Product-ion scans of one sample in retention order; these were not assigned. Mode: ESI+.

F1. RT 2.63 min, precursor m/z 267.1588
101.0593 <55>  129.0437 <35>  137.0895 <37>  158.9954 <48>  161.1272 <42>  183.1164 <40>  191.1129 <41>  205.1279 <41>  249.1021 <50>  251.1309 <42>  253.0818 <49>  257.1172 <35>  265.1451 <50>  267.1559 <999>

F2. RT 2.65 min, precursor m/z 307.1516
91.0545 <47>  151.0401 <40>  151.0770 <45>  166.1603 <46>  215.1771 <42>  223.0925 <47>  225.0966 <47>  229.0626 <45>  249.1048 <75>  269.1378 <43>  289.1395 <92>  291.1186 <42>  305.1420 <88>  307.1534 <999>

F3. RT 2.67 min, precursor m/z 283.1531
121.0299 <143>  123.0424 <800>  124.0519 <87>  139.0407 <95>  151.0443 <127>  156.0114 <180>  167.0677 <201>  189.0848 <95>  207.1082 <87>  209.1184 <119>  235.0675 <85>  247.1242 <103>  265.1413 <230>  283.1505 <999>

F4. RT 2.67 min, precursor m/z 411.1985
181.0473 <51>  181.0820 <39>  191.0529 <47>  205.0918 <37>  239.1396 <37>  245.0746 <44>  270.0727 <39>  270.1174 <41>  308.0889 <42>  349.1588 <44>  393.1504 <42>  409.1836 <66>  409.2325 <190>  411.1989 <999>

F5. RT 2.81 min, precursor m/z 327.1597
122.0349 <68>  131.0529 <76>  133.0628 <267>  137.0593 <999>  138.0616 <81>  145.0652 <89>  151.0748 <121>  163.0760 <690>  282.0918 <66>  295.1325 <399>  296.1314 <67>  325.1559 <71>  325.1986 <343>  327.1614 <731>

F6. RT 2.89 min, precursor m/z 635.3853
89.0599 <603>  133.0854 <999>  177.1130 <486>  221.1388 <194>  265.1635 <114>  307.1465 <174>  309.1796 <129>  327.2057 <123>  353.2291 <143>  355.1971 <112>  367.2073 <168>  393.1842 <121>  397.2533 <145>  635.3892 <887>

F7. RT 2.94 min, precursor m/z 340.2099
80.0549 <212>  89.0602 <999>  90.0643 <100>  102.0678 <421>  109.0620 <86>  124.0803 <133>  131.0694 <100>  133.0866 <991>  134.0904 <138>  146.0934 <146>  155.1005 <240>  165.0920 <76>  177.1120 <649>  338.1599 <86>

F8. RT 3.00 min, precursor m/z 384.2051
87.0461 <31>  89.0593 <26>  133.0857 <23>  144.0756 <26>  166.0857 <24>  177.1120 <30>  188.1021 <17>  232.1385 <27>  283.1488 <18>  381.6956 <23>  382.1890 <45>  382.2392 <28>  382.2754 <18>  384.2048 <999>

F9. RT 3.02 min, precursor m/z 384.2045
89.0601 <85>  102.0716 <45>  111.0403 <48>  123.0439 <44>  133.0812 <69>  166.0922 <41>  177.0926 <45>  241.1376 <46>  249.1441 <55>  268.0964 <66>  365.1893 <50>  381.7062 <72>  382.1891 <65>  384.2051 <999>

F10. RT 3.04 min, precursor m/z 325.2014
85.0635 <141>  89.0582 <144>  97.0273 <88>  102.0663 <141>  109.0276 <56>  133.1039 <109>  177.1098 <83>  194.0683 <96>  229.1548 <69>  289.1431 <75>  307.1109 <67>  323.1452 <114>  323.1775 <125>  325.1978 <999>

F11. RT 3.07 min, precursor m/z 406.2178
89.0605 <32>  133.0849 <32>  144.0774 <35>  166.0875 <74>  177.1138 <19>  188.1021 <59>  210.1135 <31>  267.1184 <21>  389.1941 <19>  391.1992 <19>  403.7130 <100>  404.2092 <50>  404.7104 <24>  406.2168 <999>

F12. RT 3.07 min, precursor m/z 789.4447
181.0467 <11>  225.0825 <14>  309.0894 <11>  356.1449 <11>  365.0778 <10>  371.1238 <14>  415.1767 <10>  426.0761 <11>  525.1967 <10>  568.7029 <16>  768.6438 <23>  785.4820 <20>  786.5040 <11>  789.4448 <999>

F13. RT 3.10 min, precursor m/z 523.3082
154.0644 <39>  181.0505 <69>  205.1200 <33>  267.1167 <34>  268.0941 <32>  299.0928 <35>  309.1694 <33>  317.1443 <38>  327.1188 <40>  343.1006 <46>  364.6572 <33>  521.1951 <37>  521.2766 <79>  523.3076 <999>

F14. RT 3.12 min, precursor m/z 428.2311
87.0450 <19>  89.0613 <35>  133.0848 <28>  144.0784 <40>  166.0892 <15>  177.1104 <17>  188.1034 <27>  210.1151 <45>  232.0680 <18>  233.0688 <18>  425.2257 <53>  425.7279 <135>  426.2194 <46>  428.2317 <999>

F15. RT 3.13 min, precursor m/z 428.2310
89.0611 <72>  144.0732 <24>  153.0846 <20>  166.0872 <46>  177.0892 <20>  177.1176 <40>  207.0502 <23>  232.0709 <71>  254.1362 <25>  283.1644 <25>  417.2415 <29>  425.7244 <94>  426.2283 <29>  428.2294 <999>

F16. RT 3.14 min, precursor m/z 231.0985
110.0296 <92>  118.0370 <80>  119.0857 <80>  124.9879 <61>  132.0935 <70>  145.0123 <77>  147.0787 <129>  150.0723 <70>  171.1171 <95>  173.0625 <64>  211.0516 <80>  213.0977 <110>  223.0500 <83>  231.1006 <999>

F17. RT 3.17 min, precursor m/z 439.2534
87.0452 <221>  89.0606 <999>  133.0848 <900>  134.0885 <140>  144.0764 <638>  166.0886 <940>  177.1136 <751>  188.1057 <350>  210.1176 <443>  221.1315 <159>  232.1312 <188>  421.2386 <109>  437.1734 <139>  437.2463 <335>

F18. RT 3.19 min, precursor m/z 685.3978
151.0770 <19>  184.0749 <16>  214.0811 <20>  293.1438 <16>  339.1003 <16>  341.2062 <16>  367.2023 <22>  368.2020 <16>  370.2018 <18>  386.1620 <16>  389.1450 <16>  682.2416 <16>  683.3654 <22>  685.3976 <999>

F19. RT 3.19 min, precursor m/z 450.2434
89.0602 <68>  144.0795 <51>  177.1147 <61>  188.1020 <59>  210.1113 <48>  249.1438 <50>  254.1389 <51>  261.1393 <47>  285.1046 <61>  393.1837 <54>  433.2524 <59>  447.7413 <116>  448.2456 <106>  450.2459 <999>

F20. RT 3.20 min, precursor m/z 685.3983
147.0434 <16>  205.0470 <20>  283.1602 <15>  331.1570 <24>  351.1624 <16>  352.1185 <17>  367.2085 <26>  368.2221 <24>  381.1830 <16>  648.1564 <15>  682.4481 <18>  683.3113 <17>  683.3837 <26>  685.3972 <999>

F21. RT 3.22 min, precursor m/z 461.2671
89.0598 <999>  133.0871 <890>  134.0883 <125>  144.0771 <316>  166.0894 <573>  177.1117 <460>  188.1047 <773>  199.1298 <161>  210.1174 <282>  221.1386 <212>  232.1331 <354>  243.1496 <142>  254.1487 <122>  461.2604 <105>

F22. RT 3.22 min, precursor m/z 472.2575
89.0621 <88>  133.0841 <44>  166.0887 <32>  177.1123 <35>  188.1019 <54>  210.1160 <61>  232.1282 <31>  295.1365 <34>  461.2629 <55>  469.2447 <165>  469.7515 <174>  470.2459 <45>  470.2722 <37>  472.2562 <999>

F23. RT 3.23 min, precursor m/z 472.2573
89.0616 <59>  166.0916 <55>  177.1153 <48>  276.1333 <45>  295.1308 <143>  298.1627 <37>  313.1494 <52>  451.2615 <38>  461.2741 <59>  461.7688 <57>  469.2480 <184>  469.7538 <111>  470.2537 <100>  472.2566 <999>

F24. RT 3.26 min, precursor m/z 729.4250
135.1269 <26>  167.0672 <30>  191.0372 <29>  251.1280 <59>  266.1135 <26>  365.1948 <40>  367.2164 <49>  388.1595 <29>  405.2209 <28>  407.1977 <25>  438.2560 <35>  447.2881 <26>  727.4383 <27>  729.4227 <999>

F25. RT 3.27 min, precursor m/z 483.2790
80.0554 <142>  89.0598 <999>  123.0813 <116>  133.0869 <857>  144.0752 <336>  166.0919 <554>  177.1107 <458>  188.1054 <498>  210.1180 <320>  232.1292 <254>  265.1638 <130>  473.2886 <120>  481.2464 <418>  483.2833 <288>

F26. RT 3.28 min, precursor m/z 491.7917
89.0627 <591>  133.0885 <528>  166.0878 <258>  177.1144 <448>  188.1051 <999>  199.0875 <373>  221.1356 <293>  232.1201 <230>  236.1375 <235>  249.1463 <235>  254.1368 <270>  483.2789 <936>  483.7746 <270>  491.7911 <706>

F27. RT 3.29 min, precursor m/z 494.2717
89.0582 <129>  123.0780 <55>  133.0841 <134>  141.0926 <59>  166.0891 <85>  177.1102 <81>  186.0942 <61>  227.1266 <68>  335.1794 <54>  401.2017 <64>  491.2608 <228>  491.7755 <177>  492.2690 <105>  494.2682 <999>

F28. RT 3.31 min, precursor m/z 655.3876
104.1090 <21>  138.0338 <21>  184.0611 <29>  271.1499 <23>  323.1466 <21>  323.1796 <26>  351.1835 <22>  367.2024 <36>  382.0850 <21>  524.7818 <21>  610.1358 <26>  653.2957 <66>  653.3677 <50>  655.3864 <999>

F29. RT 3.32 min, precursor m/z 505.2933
89.0599 <853>  90.0621 <126>  133.0851 <999>  144.0772 <530>  155.0978 <260>  166.0900 <464>  177.1118 <646>  188.1037 <564>  199.1258 <217>  210.1136 <169>  221.1394 <264>  232.1313 <367>  243.1548 <124>  505.2927 <191>

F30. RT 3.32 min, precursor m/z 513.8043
89.0597 <792>  144.0745 <399>  166.0903 <462>  177.1130 <682>  193.1601 <455>  211.1700 <565>  232.1317 <668>  254.1473 <675>  298.1709 <344>  342.1909 <386>  347.1165 <344>  505.2943 <903>  505.7914 <744>  511.2939 <999>

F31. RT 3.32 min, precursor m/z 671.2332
181.0501 <999>  182.0539 <197>  199.0608 <91>  211.0756 <76>  275.1030 <32>  307.1498 <31>  311.1281 <81>  325.0919 <34>  343.1060 <228>  344.1051 <81>  367.2063 <51>  597.3449 <31>  669.3630 <156>

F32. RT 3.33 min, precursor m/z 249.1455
85.0651 <102>  99.9885 <91>  143.0611 <110>  147.1161 <59>  149.0492 <93>  166.1265 <96>  175.0711 <130>  188.0440 <76>  199.0583 <57>  204.0067 <79>  204.0872 <68>  212.0514 <57>  236.1193 <74>  249.1468 <999>

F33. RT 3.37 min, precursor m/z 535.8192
89.0588 <820>  133.0838 <600>  177.1063 <947>  181.0478 <547>  188.1064 <715>  209.1238 <495>  232.1313 <579>  254.1452 <673>  481.2967 <505>  505.2970 <663>  516.3459 <495>  527.2961 <999>  528.8194 <579>  533.2846 <905>

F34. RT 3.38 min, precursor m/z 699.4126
177.0922 <44>  181.0504 <119>  183.1015 <39>  219.0968 <38>  295.1444 <35>  337.1979 <36>  343.1003 <42>  373.2079 <54>  381.1842 <35>  525.2526 <31>  527.2296 <37>  697.2545 <225>  697.4061 <37>  699.4144 <999>

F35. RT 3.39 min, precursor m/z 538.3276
89.0604 <730>  124.0806 <138>  133.0854 <999>  155.1006 <336>  177.1114 <701>  199.1247 <275>  210.1017 <145>  211.0647 <122>  221.1368 <209>  229.0755 <119>  247.0836 <131>  278.1456 <160>  535.3068 <131>  536.2890 <138>

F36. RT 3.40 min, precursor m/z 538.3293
89.0593 <589>  90.0623 <149>  133.0854 <999>  134.0889 <145>  155.1018 <263>  177.1103 <498>  199.1254 <458>  221.1368 <363>  243.1507 <270>  265.1638 <161>  355.2007 <134>  535.2563 <184>  535.3066 <197>  536.2739 <166>

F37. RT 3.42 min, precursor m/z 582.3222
89.0588 <29>  133.0840 <47>  184.0734 <65>  188.0987 <32>  210.1148 <27>  232.1311 <27>  276.1585 <30>  571.3428 <37>  571.8317 <43>  579.3143 <95>  579.8371 <75>  580.2997 <22>  580.3459 <78>  582.3233 <999>

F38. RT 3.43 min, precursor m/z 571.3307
89.0598 <227>  124.9998 <66>  133.0870 <331>  144.0777 <122>  166.0923 <102>  177.1123 <147>  184.0736 <999>  185.0730 <65>  188.1025 <74>  210.1196 <149>  232.1292 <63>  254.1423 <74>  560.8400 <74>  569.3345 <67>

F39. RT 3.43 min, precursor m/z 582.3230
89.0594 <84>  133.0841 <91>  144.0786 <44>  181.0529 <27>  184.0756 <79>  209.0803 <27>  232.1493 <29>  571.3242 <50>  571.8232 <91>  579.3137 <186>  579.8250 <69>  580.2942 <62>  580.3331 <58>  582.3237 <999>

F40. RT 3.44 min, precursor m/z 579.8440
133.0817 <543>  144.0751 <429>  151.0422 <282>  177.1122 <337>  184.0683 <293>  188.1026 <435>  233.0755 <277>  297.1320 <309>  317.1699 <304>  571.3278 <825>  571.8367 <385>  577.2524 <353>  577.3328 <337>  579.8452 <999>

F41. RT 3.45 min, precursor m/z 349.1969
123.0410 <34>  125.0921 <37>  153.0941 <32>  159.1180 <34>  165.0601 <27>  171.1026 <43>  207.0961 <27>  211.1295 <30>  230.0702 <30>  242.1197 <27>  313.1612 <40>  329.1675 <26>  347.1785 <66>  349.1986 <999>

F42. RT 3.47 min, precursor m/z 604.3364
89.0589 <43>  133.0847 <27>  210.1131 <33>  233.0719 <20>  254.1427 <29>  395.2323 <19>  571.3245 <24>  593.3391 <66>  593.8503 <31>  594.3495 <27>  601.3259 <100>  601.8625 <93>  602.3526 <82>  604.3351 <999>

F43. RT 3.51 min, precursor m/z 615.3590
89.0588 <999>  90.0666 <362>  133.0845 <695>  144.0759 <754>  166.0886 <386>  177.1116 <929>  184.0713 <356>  188.1047 <654>  199.1234 <438>  232.1335 <415>  276.1569 <497>  391.2031 <403>  612.3318 <397>  613.3352 <555>

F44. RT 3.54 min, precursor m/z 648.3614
133.0855 <119>  177.1098 <54>  216.1228 <50>  240.1081 <54>  303.1143 <57>  333.1880 <63>  481.1823 <83>  637.3694 <110>  645.3452 <149>  645.8804 <282>  646.2156 <54>  646.3286 <56>  646.3843 <237>  648.3605 <999>

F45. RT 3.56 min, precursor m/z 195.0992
95.0536 <49>  125.0563 <62>  133.0882 <60>  135.0455 <117>  149.0695 <65>  159.0310 <47>  163.0410 <52>  177.0891 <65>  183.0586 <70>  195.1006 <999>

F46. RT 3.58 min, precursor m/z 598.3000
184.0743 <999>  185.0769 <52>  261.1469 <30>  353.1941 <33>  595.3618 <204>  596.3632 <62>  598.2997 <763>

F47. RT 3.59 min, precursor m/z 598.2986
125.0002 <71>  184.0738 <999>  185.0770 <82>  428.2094 <54>  595.3039 <50>  595.3559 <264>  596.3646 <54>  598.2977 <593>

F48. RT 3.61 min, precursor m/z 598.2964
121.0283 <68>  124.9989 <84>  133.0850 <75>  184.0718 <999>  185.0756 <65>  240.0756 <62>  283.0878 <65>  307.1803 <102>  353.1478 <64>  595.2451 <81>  595.2935 <80>  595.3569 <402>  596.3499 <180>  598.3017 <747>

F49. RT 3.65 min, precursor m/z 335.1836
113.0627 <22>  143.0987 <26>  147.0856 <23>  151.0424 <39>  153.1037 <22>  172.0881 <21>  179.1078 <22>  237.1074 <43>  247.0898 <23>  263.0353 <23>  271.1587 <21>  333.1693 <32>  333.2071 <45>  335.1844 <999>

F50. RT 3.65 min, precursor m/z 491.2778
80.0549 <159>  87.0462 <116>  89.0609 <580>  102.0685 <260>  124.0837 <183>  133.0861 <999>  155.0968 <262>  166.0894 <149>  168.1075 <189>  177.1102 <619>  178.1111 <120>  221.1384 <112>  305.1107 <112>  489.2473 <201>

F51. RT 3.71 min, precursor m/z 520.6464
80.0539 <251>  89.0586 <628>  102.0679 <211>  124.0789 <261>  133.0853 <999>  134.0890 <177>  155.1008 <520>  168.1078 <149>  175.0925 <160>  177.1139 <323>  197.0520 <144>  199.1221 <244>  221.1366 <393>  265.1493 <156>

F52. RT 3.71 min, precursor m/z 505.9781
89.0608 <305>  95.0521 <141>  102.0685 <177>  133.0858 <999>  146.0941 <559>  155.0988 <270>  164.1139 <141>  165.0970 <141>  166.0908 <247>  177.1129 <324>  199.1216 <170>  221.1371 <235>  225.1242 <138>  235.0360 <141>

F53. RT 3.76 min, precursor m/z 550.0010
80.0538 <264>  89.0595 <947>  102.0679 <575>  124.0817 <303>  133.0851 <999>  155.1013 <771>  177.1102 <773>  199.1241 <484>  221.1401 <424>  243.1523 <275>  251.1636 <292>  321.1689 <283>  547.2636 <374>  547.3107 <339>

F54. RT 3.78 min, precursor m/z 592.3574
133.0850 <423>  147.0998 <477>  166.0913 <612>  177.1131 <999>  181.0511 <720>  191.0631 <495>  210.1170 <531>  217.1253 <495>  251.1615 <459>  350.2116 <486>  589.2622 <558>  589.3237 <954>  590.3088 <648>  592.3582 <459>

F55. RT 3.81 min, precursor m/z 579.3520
89.0606 <346>  102.0692 <152>  124.0796 <264>  133.0815 <160>  155.0992 <315>  177.1107 <632>  199.1263 <266>  221.1419 <213>  243.1535 <141>  261.1298 <141>  265.1661 <171>  577.2989 <291>  577.3397 <756>  579.3479 <999>

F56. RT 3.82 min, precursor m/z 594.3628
89.0623 <350>  102.0692 <423>  133.0852 <999>  168.1155 <328>  177.1111 <815>  184.0738 <251>  199.1260 <620>  243.1489 <165>  265.1593 <185>  267.1653 <255>  577.3304 <229>  591.2679 <210>  591.3188 <563>  592.3147 <188>

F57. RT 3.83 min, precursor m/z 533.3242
89.0603 <407>  133.0816 <399>  151.0874 <459>  155.1052 <311>  177.1037 <377>  188.1072 <481>  209.1194 <474>  210.0895 <333>  377.1974 <303>  519.2644 <333>  530.2717 <488>  530.7931 <333>  531.2540 <673>  531.2971 <999>

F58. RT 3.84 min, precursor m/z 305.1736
95.0529 <63>  133.1027 <78>  150.1283 <53>  153.1295 <53>  221.1561 <95>  227.1231 <53>  246.1190 <57>  251.2073 <76>  273.0898 <84>  274.1276 <71>  287.1962 <53>  289.1804 <97>  303.1630 <151>  305.1707 <999>

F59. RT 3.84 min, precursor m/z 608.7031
87.0459 <333>  89.0617 <535>  124.0818 <573>  133.0846 <999>  146.0938 <600>  155.0991 <562>  177.1116 <371>  178.1125 <328>  199.1268 <420>  210.1142 <633>  221.1401 <311>  243.1508 <349>  265.1653 <295>  605.2952 <279>

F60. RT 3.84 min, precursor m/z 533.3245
133.0864 <999>  145.0461 <409>  166.0916 <647>  167.0686 <466>  177.1102 <590>  245.1452 <409>  305.1595 <428>  305.1826 <485>  354.1803 <476>  449.2397 <438>  517.3258 <514>  531.2563 <609>  531.3088 <809>  531.3505 <552>

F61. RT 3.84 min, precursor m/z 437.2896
105.0723 <56>  168.0717 <49>  184.0749 <71>  195.1393 <46>  207.1002 <63>  222.0673 <44>  276.1541 <53>  279.1665 <50>  393.2431 <51>  419.2988 <51>  435.2353 <655>  435.2643 <378>  435.7892 <59>  437.2859 <999>

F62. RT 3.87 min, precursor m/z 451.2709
151.0720 <85>  158.0923 <59>  197.1206 <47>  199.1333 <53>  202.1194 <59>  225.1081 <62>  335.1832 <149>  364.2150 <50>  391.2088 <48>  393.2373 <100>  433.2653 <75>  449.0980 <50>  449.2485 <501>  451.2643 <999>

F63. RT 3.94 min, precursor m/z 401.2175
97.1002 <114>  145.1024 <141>  157.0875 <147>  177.1097 <111>  195.1024 <150>  196.1081 <105>  244.1234 <111>  245.1381 <223>  273.1251 <135>  308.0767 <114>  367.1745 <111>  385.2566 <108>  399.2073 <126>  401.2223 <999>

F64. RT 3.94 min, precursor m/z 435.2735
101.0588 <37>  165.0878 <39>  173.0187 <35>  177.0902 <33>  205.0841 <38>  205.1244 <36>  207.0222 <45>  319.1530 <63>  361.1780 <52>  377.2367 <33>  419.2762 <41>  433.2198 <234>  433.2543 <259>  435.2702 <999>

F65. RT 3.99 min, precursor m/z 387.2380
79.0573 <94>  83.0864 <78>  107.0871 <197>  125.0970 <114>  149.0975 <73>  158.9882 <69>  171.1036 <252>  189.1124 <231>  229.1414 <117>  332.2134 <71>  368.1962 <76>  369.2272 <71>  385.1597 <78>  387.2405 <999>

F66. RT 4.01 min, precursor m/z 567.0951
80.0539 <124>  89.0627 <115>  102.0676 <202>  111.0740 <120>  124.0786 <267>  133.0870 <230>  146.0942 <148>  155.0966 <127>  161.0874 <148>  177.1151 <295>  481.2649 <113>  564.3638 <439>  565.2921 <319>  565.3741 <999>

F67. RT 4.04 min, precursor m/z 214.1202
81.0659 <65>  107.0849 <42>  115.0538 <49>  126.9824 <58>  130.0472 <42>  143.9535 <45>  151.0074 <45>  152.1517 <47>  153.0932 <47>  169.0847 <71>  195.1397 <69>  199.0695 <86>  199.1005 <44>  214.1214 <999>

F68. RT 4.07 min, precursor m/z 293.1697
107.0675 <123>  121.0996 <98>  147.1178 <138>  149.0039 <98>  165.1218 <104>  216.1035 <116>  230.1283 <104>  245.1121 <98>  259.2045 <101>  262.1133 <110>  276.1785 <169>  277.2154 <98>  291.1533 <104>  293.1701 <999>

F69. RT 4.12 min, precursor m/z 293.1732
93.0744 <61>  99.0788 <69>  125.0946 <99>  128.0607 <77>  135.1121 <85>  165.9963 <77>  167.1054 <97>  192.0690 <65>  212.0953 <73>  217.1012 <97>  236.0256 <75>  273.1826 <69>  283.1386 <106>  293.1749 <999>

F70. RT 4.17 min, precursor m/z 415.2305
97.1004 <167>  125.0961 <152>  171.1011 <103>  182.0458 <103>  189.1125 <179>  227.1221 <173>  249.0618 <100>  381.2462 <111>  395.2300 <117>  397.2286 <170>  413.1640 <149>  413.2029 <138>  413.2821 <126>  415.2317 <999>

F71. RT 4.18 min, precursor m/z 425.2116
121.0976 <71>  139.1165 <50>  210.1457 <49>  258.1262 <52>  280.1040 <70>  289.1859 <47>  298.1089 <73>  301.2111 <53>  309.1148 <49>  389.2746 <52>  398.1642 <52>  407.2366 <65>  423.2384 <223>  425.2140 <999>

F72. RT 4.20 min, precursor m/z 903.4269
209.0486 <63>  223.0677 <35>  227.0570 <163>  245.0708 <85>  263.0818 <67>  283.0862 <134>  301.0983 <109>  319.1039 <35>  455.2270 <45>  471.1912 <999>  472.1933 <312>  473.2006 <38>  901.5317 <47>  903.4238 <129>

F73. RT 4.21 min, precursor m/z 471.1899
125.0961 <91>  229.1523 <99>  241.1179 <97>  245.0668 <175>  284.1985 <86>  301.0972 <104>  301.1271 <87>  319.1133 <102>  435.2793 <86>  455.2286 <99>  468.2242 <97>  468.2644 <86>  469.2314 <162>  471.1933 <999>

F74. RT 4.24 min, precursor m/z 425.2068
133.0977 <254>  139.1146 <208>  145.1036 <266>  153.0894 <214>  205.0762 <202>  238.1117 <191>  275.0596 <208>  285.0136 <191>  285.6848 <231>  287.0155 <242>  379.1906 <214>  407.2357 <225>  423.1440 <196>  423.2352 <999>

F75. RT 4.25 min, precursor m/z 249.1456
110.9749 <46>  115.1085 <77>  121.0616 <51>  135.0795 <44>  143.0862 <44>  171.1190 <53>  174.1005 <63>  187.1054 <56>  190.0644 <68>  219.0696 <44>  220.1010 <53>  227.0557 <56>  247.1384 <46>  249.1456 <999>

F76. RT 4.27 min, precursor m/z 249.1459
82.0356 <63>  95.0481 <63>  172.0726 <56>  177.0414 <74>  179.0725 <53>  183.0289 <86>  192.0996 <68>  203.1488 <56>  210.0186 <58>  223.1692 <66>  233.1151 <63>  238.1206 <96>  243.1039 <53>  249.1462 <999>

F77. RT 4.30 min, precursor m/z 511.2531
101.0572 <63>  151.1069 <78>  195.1190 <61>  251.2027 <63>  252.1315 <80>  267.1610 <61>  289.1355 <61>  351.1741 <66>  405.2187 <76>  477.3097 <71>  509.1831 <70>  509.2625 <348>  509.3191 <121>  511.2533 <999>

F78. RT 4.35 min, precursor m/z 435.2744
99.0445 <29>  223.0593 <25>  226.1263 <27>  234.1207 <43>  263.1235 <27>  293.0787 <30>  317.2205 <27>  334.2225 <26>  390.6982 <31>  393.1432 <27>  417.2575 <70>  433.2222 <188>  433.2542 <292>  435.2696 <999>

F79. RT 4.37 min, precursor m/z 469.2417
89.0582 <128>  115.0755 <124>  131.0976 <77>  185.1349 <75>  193.1203 <81>  223.0984 <94>  242.0619 <75>  249.1912 <75>  281.1401 <90>  453.2512 <81>  455.2510 <106>  467.2232 <407>  467.2953 <159>  469.2379 <999>

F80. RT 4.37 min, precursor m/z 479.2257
80.0553 <96>  123.1245 <101>  183.0957 <118>  216.1414 <101>  241.1844 <110>  243.1410 <112>  293.1774 <120>  363.2125 <110>  476.2465 <150>  476.2812 <137>  476.7645 <150>  477.2783 <728>  477.3278 <112>  479.2273 <999>

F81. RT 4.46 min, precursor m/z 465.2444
83.0849 <131>  135.0831 <128>  146.1023 <108>  177.1288 <100>  209.1173 <125>  241.0861 <128>  245.1572 <140>  294.1240 <154>  307.1811 <117>  335.1733 <114>  445.2641 <148>  463.2440 <256>  463.2656 <259>  465.2428 <999>

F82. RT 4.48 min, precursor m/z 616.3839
125.0969 <292>  227.9265 <621>  247.9337 <487>  274.9339 <475>  309.9475 <321>  331.9583 <426>  351.9589 <516>  393.9704 <666>  455.9793 <451>  475.9924 <564>  477.9901 <483>  540.0029 <999>  558.0207 <349>  613.3159 <711>

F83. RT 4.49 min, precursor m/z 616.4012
185.9489 <261>  227.9274 <457>  245.9393 <492>  247.9303 <344>  287.9475 <356>  290.9262 <353>  331.9531 <302>  393.9695 <462>  413.9749 <513>  477.9892 <406>  540.0023 <827>  558.0230 <403>  613.3260 <999>  614.3210 <264>

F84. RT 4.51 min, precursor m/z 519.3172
135.1130 <170>  163.0731 <182>  177.1112 <174>  237.1456 <174>  245.1352 <170>  275.1555 <202>  281.1539 <246>  315.1550 <174>  341.2002 <194>  355.2311 <277>  481.2809 <174>  484.3202 <202>  501.3018 <396>  517.2787 <999>

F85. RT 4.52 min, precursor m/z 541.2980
81.0704 <115>  121.0661 <113>  125.0961 <102>  127.1074 <102>  147.0994 <88>  171.1006 <88>  177.1208 <140>  199.1469 <120>  207.1375 <88>  461.2635 <113>  489.3615 <129>  539.2377 <115>  539.2873 <228>  541.2974 <999>

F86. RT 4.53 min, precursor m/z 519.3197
245.1254 <93>  261.1417 <90>  268.1374 <111>  309.1797 <109>  329.1710 <95>  345.2194 <111>  349.1994 <177>  359.2048 <122>  387.2423 <208>  501.3005 <183>  517.2390 <162>  517.2762 <524>  517.3087 <439>  519.3274 <999>

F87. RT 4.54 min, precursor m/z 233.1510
109.0638 <62>  136.0730 <62>  157.0819 <87>  169.1069 <56>  170.0794 <78>  175.1062 <100>  178.0713 <76>  180.0674 <69>  185.0987 <65>  202.1007 <58>  209.1281 <76>  222.1171 <62>  226.1085 <69>  233.1522 <999>

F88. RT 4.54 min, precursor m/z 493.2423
99.0818 <127>  133.0871 <109>  149.0934 <107>  190.1246 <104>  233.1552 <104>  249.1113 <219>  279.1259 <133>  281.1721 <112>  291.1619 <107>  305.1357 <151>  490.2657 <174>  491.2615 <370>  491.2986 <346>  493.2407 <999>

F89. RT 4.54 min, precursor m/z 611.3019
95.0871 <72>  101.0549 <71>  133.0812 <64>  177.1083 <89>  335.2075 <66>  336.2304 <71>  437.2202 <86>  591.3537 <76>  608.3586 <79>  609.2652 <87>  609.3172 <184>  609.3601 <202>  609.6904 <77>  611.3058 <999>

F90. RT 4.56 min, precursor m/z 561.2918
133.0839 <307>  177.1087 <358>  199.0963 <299>  213.1130 <412>  245.1316 <276>  369.1861 <299>  373.1814 <377>  387.2070 <327>  401.2029 <377>  401.2224 <319>  447.2884 <272>  543.2760 <587>  558.3304 <307>  559.3267 <999>

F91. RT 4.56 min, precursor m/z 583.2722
114.0235 <75>  125.1001 <97>  163.1124 <96>  171.1036 <84>  267.1680 <88>  316.9512 <77>  322.2175 <79>  373.1953 <94>  410.1828 <92>  579.8546 <96>  580.3538 <214>  581.2914 <236>  581.3539 <229>  583.2797 <999>
